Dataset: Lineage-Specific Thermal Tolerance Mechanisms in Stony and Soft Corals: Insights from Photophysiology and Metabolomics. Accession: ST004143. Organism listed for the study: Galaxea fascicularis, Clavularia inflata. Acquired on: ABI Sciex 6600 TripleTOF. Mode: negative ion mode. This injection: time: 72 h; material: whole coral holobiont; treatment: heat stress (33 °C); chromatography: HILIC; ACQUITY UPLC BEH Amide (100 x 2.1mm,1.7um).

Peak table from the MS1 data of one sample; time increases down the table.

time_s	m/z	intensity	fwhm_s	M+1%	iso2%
622	86.000	3.1e6	9	-	-
622	109.041	2.8e6	6	-	-
622	110.940	1.7e6	9	-	-
623	135.945	8.7e6	7	-	-
623	121.004	3.1e6	15	8	-
624	90.010	8.3e6	12	-	-
624	109.004	6.2e6	3	-	-
625	107.036	2.5e6	21	-	-
625	110.000	2.1e6	19	-	-
625	82.041	5.0e6	15	5	-
626	93.009	8.4e6	5	-	-
626	99.020	7.6e6	6	-	-
626	135.031	7.6e6	87	-	-
627	122.000	6.5e6	13	-	-
627	103.015	4.6e6	15	-	-
627	304.812	1.2e6	18	-	-
627	139.938	7.5e5	21	-	-
627	90.010	9.5e6	5	-	-
627	108.020	6.3e6	7	-	-
627	102.010	1.7e6	15	-	-
629	128.968	1.0e7	16	-	-
629	184.938	5.6e5	37	-	-
630	137.941	4.7e6	23	3	-
630	188.398	2.8e6	20	-	-
631	122.000	6.8e6	3	-	-
631	110.000	2.2e6	6	-	-
631	377.804	1.4e6	21	-	-
632	103.015	4.9e6	7	-	-
632	134.895	5.7e5	17	-	-
632	128.968	9.8e6	3	-	-
632	90.010	8.8e6	5	-	-
632	99.020	8.5e6	6	-	-
632	109.004	6.8e6	11	-	-
632	121.004	3.4e6	13	-	-
632	305.820	7.0e5	25	-	-
633	122.000	6.7e6	3	-	-
633	82.030	3.2e6	16	-	-
633	109.041	2.5e6	9	-	-
633	96.970	8.3e5	57	-	-
634	93.009	8.7e6	7	-	-
634	87.020	6.3e6	4	-	-
634	184.000	1.0e6	20	-	-
634	109.942	5.9e5	23	-	-
635	107.036	2.5e6	51	-	-
635	79.030	9.1e6	12	-	-
635	110.000	2.5e6	5	-	-
636	110.940	4.3e6	27	-	-
636	136.943	3.3e6	24	-	-
637	103.015	5.2e6	10	-	-
637	112.015	3.2e6	17	-	-
638	74.004	8.5e5	23	-	-
640	79.030	9.2e6	6	-	-
640	109.041	2.6e6	12	-	-
641	110.000	2.2e6	14	-	-
641	99.020	9.0e6	7	-	-
642	121.004	3.0e6	4	-	-
643	87.020	8.0e6	9	-	-
645	93.009	1.0e7	12	-	-
645	82.030	3.6e6	7	-	-
645	112.015	3.4e6	7	-	-
645	121.004	2.5e6	5	-	-
647	99.020	8.7e6	5	-	-
648	105.046	2.9e6	25	-	-
648	87.020	8.8e6	7	-	-
648	258.921	8.6e5	28	-	-
649	94.981	7.5e6	19	-	-
650	99.020	9.1e6	4	-	-
651	93.009	1.0e7	4	-	-
652	112.015	3.8e6	7	-	-
654	87.020	8.9e6	19	-	-
655	94.981	7.0e6	6	-	-
655	99.020	9.0e6	5	-	-
656	93.009	9.8e6	5	-	-
656	103.015	6.3e6	6	-	-
656	109.041	2.7e6	17	8	-
658	82.041	5.2e6	11	-	-
658	112.015	3.4e6	5	-	-
658	79.030	9.4e6	5	-	-
658	82.030	3.5e6	14	-	-
658	121.004	2.6e6	5	-	-
662	128.968	7.6e6	9	-	-
663	122.000	6.0e6	3	-	-
663	82.041	4.5e6	3	-	-
663	121.004	2.9e6	5	-	-
667	99.020	9.0e6	11	-	-
668	82.041	4.6e6	5	5	-
668	95.025	2.5e6	9	-	-
668	112.015	3.2e6	8	-	-
668	121.004	3.0e6	6	-	-
669	93.009	9.8e6	11	-	-
670	128.968	8.7e6	10	-	-
670	103.015	6.8e6	13	-	-
673	122.000	6.5e6	11	-	-
673	116.025	7.2e6	94	-	-
673	82.030	3.4e6	11	-	-
674	99.020	9.3e6	24	-	-
674	109.004	5.8e6	6	-	-
674	112.015	3.2e6	21	-	-
674	112.999	2.0e6	73	-	-
675	79.030	7.8e6	8	-	-
675	121.004	3.6e6	11	-	-
675	87.020	7.3e6	27	-	-
676	109.041	2.4e6	13	-	-
677	95.025	2.6e6	11	-	-
677	110.000	2.5e6	32	-	-
680	112.999	2.1e6	7	-	-
681	82.030	3.4e6	17	-	-
684	93.009	8.7e6	15	-	-
685	109.041	1.9e6	3	-	-
686	107.036	2.2e6	3	-	-
686	95.025	2.1e6	9	-	-
687	103.015	8.5e6	11	-	-
688	121.004	3.3e6	7	-	-
688	112.999	2.4e6	13	-	-
689	118.005	7.2e6	83	-	-
689	122.000	6.8e6	19	-	-
689	128.968	9.1e6	22	-	-
690	90.010	7.3e6	10	-	-
693	95.025	2.1e6	3	-	-
695	112.015	2.9e6	3	-	-
695	109.004	6.2e6	13	-	-
695	94.981	4.5e6	15	-	-
697	82.041	4.3e6	19	-	-
697	121.004	3.3e6	9	9	-
698	93.009	9.1e6	11	-	-
698	99.020	8.8e6	15	-	-
698	90.010	7.4e6	14	-	-
698	117.929	2.8e6	52	-	-
699	112.999	2.3e6	11	-	-
699	79.030	6.8e6	13	-	-
699	82.030	3.5e6	14	-	-
701	128.968	9.5e6	15	-	-
705	112.015	3.2e6	15	-	-
707	94.981	4.0e6	15	-	-
708	135.031	7.5e6	11	-	-
708	90.010	6.8e6	3	-	-
708	109.004	6.0e6	4	-	-
708	82.041	3.9e6	6	-	-
711	93.009	8.5e6	5	-	-
711	99.020	8.5e6	3	-	-
712	112.999	2.5e6	11	-	-
713	122.000	7.6e6	16	-	-
713	82.041	3.5e6	3	-	-
713	128.968	1.0e7	6	-	-
713	109.004	6.3e6	5	-	-
715	82.030	3.1e6	9	-	-
716	121.004	3.3e6	17	-	-
717	99.020	8.0e6	3	-	-
718	82.030	3.2e6	3	-	-
